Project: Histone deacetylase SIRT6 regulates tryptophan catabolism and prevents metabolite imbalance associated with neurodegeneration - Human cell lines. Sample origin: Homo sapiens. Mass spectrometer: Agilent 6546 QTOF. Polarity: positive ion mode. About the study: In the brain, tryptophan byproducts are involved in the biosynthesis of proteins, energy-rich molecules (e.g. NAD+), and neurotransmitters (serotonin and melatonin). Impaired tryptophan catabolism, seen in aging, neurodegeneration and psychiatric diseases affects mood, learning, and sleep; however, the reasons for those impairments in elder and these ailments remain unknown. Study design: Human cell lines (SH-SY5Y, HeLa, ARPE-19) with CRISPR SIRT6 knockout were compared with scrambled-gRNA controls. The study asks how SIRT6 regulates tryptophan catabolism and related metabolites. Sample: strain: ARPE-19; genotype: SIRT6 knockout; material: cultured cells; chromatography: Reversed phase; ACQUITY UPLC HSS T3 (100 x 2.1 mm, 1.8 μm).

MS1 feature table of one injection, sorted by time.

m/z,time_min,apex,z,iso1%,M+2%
339.086,1.24,3.3e4,-,-,-
94.502,1.24,2.9e4,-,-,-
83.536,1.24,2.9e4,-,-,-
267.928,1.24,2.8e4,-,-,-
337.089,1.24,2.7e4,-,-,-
306.956,1.24,2.7e4,-,-,-
72.990,1.24,2.5e4,-,-,-
98.034,1.24,2.2e4,-,-,-
95.545,1.24,2.0e4,-,-,-
95.501,1.24,2.0e4,-,-,-
341.084,1.24,2.0e4,-,-,-
201.651,1.24,1.8e4,-,-,-
78.994,1.24,1.8e4,-,-,-
308.954,1.24,1.6e4,-,-,-
128.019,1.26,1.4e5,1,18,16
66.019,1.26,1.3e5,-,-,-
77.993,1.26,1.3e5,-,-,-
156.014,1.26,1.2e5,1,15,16
82.537,1.26,1.1e5,-,-,-
82.022,1.26,1.1e5,-,-,-
169.046,1.26,7.7e4,1,20,19
62.023,1.26,7.2e4,-,-,-
263.932,1.26,6.5e4,1,17,64
131.521,1.26,6.3e4,-,-,-
241.999,1.26,5.5e4,-,-,-
51.985,1.26,5.3e4,-,-,-
50.988,1.26,4.8e4,-,-,-
82.013,1.26,4.8e4,-,-,-
70.979,1.26,3.5e4,-,-,-
69.983,1.26,3.4e4,-,-,-
192.061,1.26,3.2e4,-,-,-
96.011,1.26,3.1e4,-,-,-
129.979,1.26,3.1e4,-,-,-
93.011,1.26,2.7e4,-,-,-
170.041,1.26,2.7e4,-,-,-
83.037,1.26,2.6e4,-,-,-
256.984,1.26,2.6e4,-,-,-
171.005,1.26,2.5e4,-,-,-
325.627,1.26,2.2e4,2,55,-
132.998,1.26,2.1e4,-,-,-
